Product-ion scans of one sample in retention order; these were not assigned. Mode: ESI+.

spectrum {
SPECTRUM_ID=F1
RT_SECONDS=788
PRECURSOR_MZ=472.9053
135.0071 / 315
142.9381 / 155
148.9801 / 214
158.9638 / 437
174.9505 / 227
181.0874 / 185
200.9527 / 999
201.9541 / 319
226.9676 / 222
240.9662 / 256
242.9208 / 235
248.9117 / 315
306.1572 / 185
311.0869 / 185
312.8833 / 164
420.8596 / 239
470.2249 / 193
471.3400 / 210
}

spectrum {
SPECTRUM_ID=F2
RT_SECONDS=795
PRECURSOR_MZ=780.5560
158.9606 / 407
166.0923 / 385
220.9322 / 577
226.9499 / 621
288.9223 / 385
424.8990 / 548
438.8240 / 422
511.8660 / 392
597.4899 / 548
598.4960 / 429
603.7365 / 422
610.8086 / 451
646.7209 / 400
646.7805 / 718
661.7324 / 400
696.7459 / 548
721.4802 / 755
780.5479 / 999
}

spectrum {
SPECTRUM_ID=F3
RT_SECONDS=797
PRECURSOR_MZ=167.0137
84.9595 / 999
106.0640 / 330
110.0087 / 236
131.0880 / 480
131.9050 / 268
134.9464 / 370
135.0990 / 472
136.1118 / 488
146.0288 / 503
}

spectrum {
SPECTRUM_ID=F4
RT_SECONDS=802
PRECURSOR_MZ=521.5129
344.8655 / 653
395.4879 / 574
414.7901 / 559
419.7825 / 684
422.2449 / 716
422.8380 / 598
424.9770 / 574
433.4872 / 677
434.1132 / 677
442.9950 / 535
451.4887 / 999
452.8803 / 551
457.0234 / 543
480.8368 / 535
498.4935 / 771
498.8826 / 795
507.4994 / 551
507.9983 / 991
}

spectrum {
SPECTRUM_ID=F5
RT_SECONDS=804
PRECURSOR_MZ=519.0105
129.0611 / 519
344.8692 / 536
353.1454 / 471
354.9053 / 583
355.2129 / 519
416.8699 / 519
417.8343 / 576
431.1617 / 527
436.8335 / 527
441.1200 / 512
442.4898 / 543
451.4917 / 847
451.9977 / 480
452.4992 / 559
453.1599 / 503
461.8352 / 488
498.4938 / 999
507.4969 / 512
}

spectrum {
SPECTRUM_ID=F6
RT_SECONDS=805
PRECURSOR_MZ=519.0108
363.9151 / 429
410.7669 / 353
410.8637 / 347
411.8040 / 364
424.4744 / 881
427.3188 / 347
434.3828 / 441
442.4940 / 999
451.5015 / 435
452.8609 / 417
465.3404 / 347
479.3150 / 405
480.4853 / 370
480.9634 / 370
498.4738 / 359
498.5109 / 447
507.5025 / 341
507.9920 / 364
}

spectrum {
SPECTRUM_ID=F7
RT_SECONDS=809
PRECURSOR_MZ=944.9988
230.0663 / 628
745.1696 / 412
765.3126 / 350
777.6784 / 608
778.7055 / 494
793.1503 / 278
802.6960 / 515
807.8296 / 175
809.1990 / 515
812.7015 / 268
823.1859 / 330
830.6085 / 268
830.6716 / 340
831.7101 / 340
849.5805 / 422
851.6469 / 443
945.0055 / 999
}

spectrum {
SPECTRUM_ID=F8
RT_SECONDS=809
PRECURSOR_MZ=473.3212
93.0463 / 397
159.9986 / 355
200.0643 / 999
201.0670 / 493
202.0616 / 349
214.9161 / 361
226.0809 / 373
267.1225 / 385
270.1285 / 361
313.2072 / 427
350.3758 / 409
365.3783 / 361
373.8109 / 343
396.8513 / 343
414.7901 / 349
431.4758 / 373
443.3549 / 361
473.3255 / 867
}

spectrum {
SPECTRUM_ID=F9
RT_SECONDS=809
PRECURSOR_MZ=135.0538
88.9533 / 358
94.0762 / 321
100.9317 / 265
106.0127 / 92
106.0655 / 870
106.9657 / 389
107.0727 / 345
116.9325 / 598
120.0783 / 684
120.9405 / 333
121.0891 / 999
}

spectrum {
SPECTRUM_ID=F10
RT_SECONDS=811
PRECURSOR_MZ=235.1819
146.9152 / 513
148.0391 / 530
152.9487 / 556
156.9296 / 478
158.8929 / 591
164.9276 / 521
165.9256 / 530
171.9265 / 669
173.9337 / 539
173.9601 / 478
176.9071 / 565
178.9206 / 460
179.1110 / 652
180.9054 / 565
182.9374 / 487
182.9616 / 495
194.9138 / 530
200.9472 / 999
}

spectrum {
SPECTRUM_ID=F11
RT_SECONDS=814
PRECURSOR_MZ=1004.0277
226.1707 / 223
391.1889 / 223
411.1905 / 238
458.2836 / 207
580.8184 / 228
722.6497 / 228
743.6600 / 243
801.1573 / 310
816.6324 / 414
822.3124 / 207
826.1692 / 254
846.7056 / 228
848.6931 / 362
944.0101 / 999
944.1588 / 233
944.9767 / 383
944.9999 / 316
945.0472 / 238
}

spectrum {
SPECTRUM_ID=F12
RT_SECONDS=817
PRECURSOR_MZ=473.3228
200.0598 / 746
202.0617 / 296
266.1039 / 241
268.1239 / 333
270.1121 / 205
294.9067 / 201
352.8836 / 249
354.3806 / 263
357.8584 / 245
359.9698 / 300
369.9116 / 220
373.8647 / 227
394.8403 / 238
417.3842 / 234
428.3520 / 209
449.9795 / 252
457.7852 / 194
473.3267 / 999
}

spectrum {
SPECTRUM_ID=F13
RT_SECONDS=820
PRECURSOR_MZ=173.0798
88.9533 / 429
90.9807 / 725
97.9923 / 556
102.9593 / 436
106.9945 / 464
116.9367 / 746
118.9592 / 577
132.0008 / 999
133.9828 / 598
134.9397 / 851
138.9514 / 886
140.9464 / 422
145.9543 / 485
150.0120 / 408
154.9563 / 514
154.9761 / 492
156.9640 / 823
161.0703 / 485
}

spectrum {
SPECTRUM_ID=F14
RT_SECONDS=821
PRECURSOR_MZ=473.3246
199.0430 / 245
200.0634 / 971
238.8946 / 277
292.8972 / 301
325.8213 / 265
355.8620 / 257
357.1472 / 253
358.0203 / 249
371.8433 / 297
375.1357 / 301
379.3839 / 269
386.8436 / 257
395.8472 / 233
403.3306 / 245
403.8824 / 273
405.8727 / 233
420.8474 / 233
473.3208 / 999
}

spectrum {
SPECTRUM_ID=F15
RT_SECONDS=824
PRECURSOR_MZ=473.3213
109.1067 / 204
188.0248 / 196
200.0635 / 438
200.1030 / 215
202.0601 / 305
222.1511 / 169
296.8443 / 188
314.8895 / 171
328.8711 / 201
341.8489 / 196
357.8772 / 207
368.4012 / 196
368.8101 / 166
374.8774 / 259
378.8259 / 188
387.3369 / 201
387.3683 / 177
473.3248 / 999
}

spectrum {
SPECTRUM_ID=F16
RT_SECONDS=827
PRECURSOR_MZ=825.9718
548.9220 / 641
552.7474 / 418
588.7786 / 343
590.2330 / 492
606.7427 / 336
620.8044 / 313
622.3674 / 447
636.7637 / 328
644.0109 / 313
646.1794 / 485
691.1728 / 462
694.6514 / 485
721.6228 / 283
728.6971 / 336
750.6557 / 291
754.6907 / 432
760.9747 / 343
825.9745 / 999
}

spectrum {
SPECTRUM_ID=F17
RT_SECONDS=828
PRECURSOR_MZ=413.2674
189.0167 / 146
261.2499 / 155
270.1906 / 167
297.8911 / 190
301.1437 / 155
313.9155 / 153
334.8658 / 279
336.8597 / 187
337.9230 / 153
352.8799 / 414
361.8527 / 162
368.8851 / 171
370.8821 / 999
372.8935 / 220
388.8964 / 318
390.9037 / 149
406.9399 / 146
413.2684 / 375
}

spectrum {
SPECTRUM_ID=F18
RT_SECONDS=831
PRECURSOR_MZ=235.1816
127.9331 / 565
132.9048 / 639
134.9371 / 557
136.9536 / 565
144.9414 / 598
168.9244 / 581
170.9284 / 500
173.9341 / 761
183.9137 / 508
184.9138 / 500
184.9510 / 565
191.9530 / 540
198.9219 / 901
200.9245 / 631
200.9465 / 999
212.9577 / 508
213.9259 / 786
218.9414 / 811
}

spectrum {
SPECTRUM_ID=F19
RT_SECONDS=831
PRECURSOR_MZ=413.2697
246.8842 / 557
274.8939 / 985
277.8706 / 492
285.8857 / 492
291.9102 / 492
292.9116 / 571
310.9258 / 542
310.9816 / 492
313.8133 / 621
315.8579 / 507
316.2223 / 535
316.3179 / 521
334.8608 / 792
352.8764 / 835
370.8842 / 999
373.8741 / 471
388.8935 / 514
400.8643 / 528
}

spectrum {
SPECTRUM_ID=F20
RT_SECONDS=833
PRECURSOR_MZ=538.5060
257.0083 / 209
343.8683 / 206
365.9833 / 190
368.8941 / 187
417.4167 / 209
424.2838 / 219
424.4871 / 319
425.1411 / 240
442.4894 / 559
442.9875 / 203
451.4913 / 203
464.8210 / 206
480.4907 / 397
481.8454 / 231
489.4988 / 200
498.5012 / 999
498.5598 / 203
507.5054 / 421
}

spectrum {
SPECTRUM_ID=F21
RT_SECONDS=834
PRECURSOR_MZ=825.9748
107.9663 / 312
389.8949 / 174
566.8026 / 142
578.7290 / 300
613.6794 / 221
634.7765 / 162
638.7288 / 170
644.0117 / 158
663.7510 / 296
682.7694 / 217
684.7053 / 194
686.7899 / 201
705.7281 / 257
715.7060 / 174
725.7346 / 182
763.6398 / 182
780.6782 / 170
825.9672 / 999
}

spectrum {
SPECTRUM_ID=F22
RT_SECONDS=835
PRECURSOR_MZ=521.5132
311.2203 / 549
358.8756 / 675
395.9968 / 540
410.8274 / 756
416.8354 / 603
424.4745 / 558
424.9851 / 639
430.5255 / 603
433.4872 / 576
435.3622 / 549
441.8392 / 729
451.4968 / 558
452.0124 / 603
458.8802 / 540
481.0157 / 576
489.4724 / 585
498.4925 / 999
507.4895 / 594
}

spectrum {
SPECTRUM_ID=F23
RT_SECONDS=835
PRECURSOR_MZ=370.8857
223.1043 / 572
256.9189 / 588
279.9073 / 516
285.3542 / 524
292.8983 / 604
297.8876 / 483
301.8198 / 596
302.8667 / 508
311.8807 / 862
320.8862 / 620
321.9923 / 500
329.8897 / 588
333.3980 / 572
334.1034 / 653
336.8673 / 999
339.3586 / 500
342.0329 / 500
354.8885 / 781
}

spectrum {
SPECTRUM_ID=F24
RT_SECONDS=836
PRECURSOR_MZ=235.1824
112.9272 / 326
128.9910 / 353
136.9210 / 348
140.9253 / 331
162.9778 / 331
165.9666 / 337
168.9226 / 358
170.9623 / 320
191.9392 / 331
198.9246 / 510
200.9241 / 440
200.9516 / 337
212.9155 / 559
212.9330 / 706
216.9413 / 999
219.0327 / 358
230.9305 / 353
232.9430 / 413
}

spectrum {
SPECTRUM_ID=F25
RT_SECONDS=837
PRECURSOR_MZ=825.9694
278.2516 / 227
350.9347 / 245
526.2983 / 305
552.8036 / 233
617.6843 / 245
670.2323 / 443
673.2550 / 251
694.6776 / 221
696.6827 / 215
701.7980 / 311
715.7912 / 269
721.7778 / 227
729.7074 / 335
753.1333 / 299
784.6647 / 257
822.0156 / 269
823.0716 / 245
825.9674 / 999
}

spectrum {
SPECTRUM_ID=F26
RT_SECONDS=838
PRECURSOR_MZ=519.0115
253.8879 / 639
343.8167 / 448
354.1334 / 496
398.8625 / 519
399.3317 / 519
401.1752 / 496
413.9514 / 496
442.4795 / 496
451.4894 / 831
455.5312 / 471
464.3320 / 488
471.7980 / 512
477.9565 / 551
479.9774 / 503
489.4827 / 999
498.5026 / 895
507.5016 / 480
508.0009 / 480
}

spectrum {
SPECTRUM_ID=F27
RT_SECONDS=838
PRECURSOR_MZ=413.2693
239.9508 / 331
281.8652 / 353
292.9106 / 434
312.9008 / 391
316.8482 / 608
317.8524 / 445
325.9147 / 326
326.8711 / 364
333.8692 / 331
338.9133 / 413
350.8734 / 657
352.8721 / 630
359.3206 / 348
360.3777 / 391
369.8963 / 445
370.8824 / 999
372.8226 / 342
383.4105 / 342
}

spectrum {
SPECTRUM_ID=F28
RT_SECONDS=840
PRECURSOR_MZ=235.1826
103.0603 / 441
146.9176 / 485
160.9162 / 543
167.9147 / 779
168.9267 / 999
176.9033 / 441
176.9450 / 543
177.9144 / 470
183.9120 / 742
185.9275 / 455
187.9348 / 654
193.9518 / 448
194.9064 / 771
200.9498 / 478
201.9292 / 441
205.9131 / 492
209.9624 / 602
212.9348 / 455
}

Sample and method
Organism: Homo sapiens
Acquired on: maXis
Preparation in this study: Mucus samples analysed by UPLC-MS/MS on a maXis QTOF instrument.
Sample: material: sinus mucus
Study: CF sinusitis samples
Repository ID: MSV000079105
